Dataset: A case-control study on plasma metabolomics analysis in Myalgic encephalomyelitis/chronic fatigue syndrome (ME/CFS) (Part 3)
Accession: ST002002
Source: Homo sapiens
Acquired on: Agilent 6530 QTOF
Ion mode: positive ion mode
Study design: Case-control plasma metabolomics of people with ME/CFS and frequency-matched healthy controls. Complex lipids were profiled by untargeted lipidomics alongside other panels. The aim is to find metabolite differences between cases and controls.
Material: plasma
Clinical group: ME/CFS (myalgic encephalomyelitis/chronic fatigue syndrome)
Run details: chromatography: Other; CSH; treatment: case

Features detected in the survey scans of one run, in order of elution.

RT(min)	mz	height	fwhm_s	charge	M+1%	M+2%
9.93	532.901	5.4e3	100	-	-	-
9.93	338.091	4.1e3	3	-	-	-
9.93	242.122	3.2e3	8	-	-	-
9.93	283.261	3.1e3	7	-	-	-
9.94	924.012	2.5e3	13	-	-	-
9.94	258.099	2.4e3	2	-	-	-
9.95	853.798	5.2e3	5	1	31	-
9.95	136.064	3.8e3	11	-	-	-
9.96	836.766	7.2e3	6	1	52	-
9.96	381.282	4.2e3	24	-	-	-
9.96	159.029	2.7e3	3	-	-	-
9.97	195.125	3.6e3	4	-	-	-
9.97	979.848	3.3e3	9	-	-	-
9.97	520.882	2.6e3	9	-	-	-
9.98	885.771	7.7e3	20	-	-	-
9.98	706.648	6.6e3	6	1	63	-
9.98	721.666	4.6e3	7	1	39	-
9.98	1277.354	4.2e3	6	1	108	79
9.98	303.310	4.0e3	2	-	-	-
9.98	773.662	3.7e3	6	-	-	-
9.98	153.137	3.7e3	7	-	-	-
9.98	414.270	3.5e3	4	-	-	-
9.98	908.786	3.1e3	4	-	-	-
9.98	281.162	2.8e3	5	-	-	-
9.98	810.744	2.5e3	7	-	-	-
9.98	983.871	2.5e3	4	-	-	-
9.98	995.866	2.4e3	7	-	-	-
9.99	691.611	7.8e3	4	-	-	-
9.99	671.564	4.9e3	6	-	-	-
9.99	413.268	4.8e3	25	-	-	-
9.99	841.667	3.4e3	8	-	-	-
9.99	242.223	3.4e3	3	-	-	-
9.99	1276.351	3.1e3	5	-	-	-
9.99	685.532	2.7e3	7	-	-	-
9.99	877.799	8.8e3	4	-	-	-
9.99	955.839	3.5e3	3	-	-	-
9.99	907.846	3.1e3	8	-	-	-
9.99	965.831	2.6e3	7	-	-	-
9.99	256.818	2.5e3	8	-	-	-
9.99	533.904	2.3e3	7	-	-	-
10.00	850.780	1.0e4	5	-	-	-
10.00	928.763	9.3e3	2	-	-	-
10.00	867.807	3.5e3	8	-	-	-
10.01	1316.129	6.8e3	4	1	107	59
10.01	1280.356	3.6e3	5	-	-	-
10.01	393.288	2.8e3	10	-	-	-
10.01	648.577	2.7e3	5	-	-	-
10.01	254.826	2.7e3	4	-	-	-
10.02	1628.395	2.7e3	5	1	120	-
10.03	1316.119	6.6e3	5	1	110	60
10.03	863.776	6.3e3	8	-	-	-
10.03	195.122	5.0e3	13	-	-	-
10.03	178.119	3.5e3	6	-	-	-
10.03	748.038	2.6e3	54	-	-	-
10.04	850.766	9.8e3	6	-	-	-
10.04	647.573	5.4e3	7	-	-	-
10.04	413.267	5.0e3	5	-	-	-
10.04	381.280	4.1e3	3	-	-	-
10.04	1654.413	3.3e3	4	1	136	71
10.04	368.424	2.4e3	8	-	-	-
10.04	883.653	2.3e3	8	-	-	-
10.04	267.252	4.5e3	10	-	-	-
10.05	909.668	4.6e3	7	-	-	-
10.05	910.671	4.4e3	5	1	65	39
10.05	252.227	3.2e3	12	-	-	-
10.05	140.903	3.1e3	6	-	-	-
10.05	258.101	2.3e3	6	-	-	-
10.06	867.682	5.9e3	6	-	-	-
10.06	350.250	3.1e3	10	-	-	-
10.07	1680.432	5.3e3	5	1	103	65
10.07	238.212	4.0e3	6	-	-	-
10.07	381.287	3.7e3	3	-	-	-
10.07	167.153	2.6e3	4	-	-	-
10.08	228.104	4.5e3	18	-	-	-
10.08	198.860	2.4e3	12	-	-	-
10.08	533.908	2.4e3	9	-	-	-
10.09	751.562	8.8e3	122	-	-	-
10.09	868.693	3.7e3	5	-	-	-
10.09	933.855	5.8e3	6	-	-	-
10.09	894.706	5.7e3	7	1	48	-
10.09	178.123	3.4e3	4	-	-	-
10.09	520.887	2.7e3	12	-	-	-
10.09	960.845	2.4e3	6	-	-	-
10.11	165.112	4.1e3	2	-	-	-
10.12	936.779	3.7e3	3	-	-	-
10.12	239.146	2.4e3	7	-	-	-
10.13	935.684	9.3e3	6	1	50	-
10.13	913.794	8.7e3	7	-	-	-
10.13	893.701	8.7e3	7	-	-	-
10.13	886.773	5.2e3	5	-	-	-
10.13	153.139	4.7e3	6	-	-	-
10.13	303.307	4.5e3	12	-	-	-
10.13	159.029	2.9e3	8	-	-	-
10.13	134.099	2.8e3	13	-	-	-
10.13	938.686	2.6e3	5	-	-	-
10.13	1051.598	2.5e3	7	-	-	-
10.13	993.644	2.3e3	9	1	84	-
10.14	506.419	2.7e3	12	-	-	-
10.14	850.773	2.4e3	6	-	-	-
10.15	911.785	7.7e3	10	1	49	-
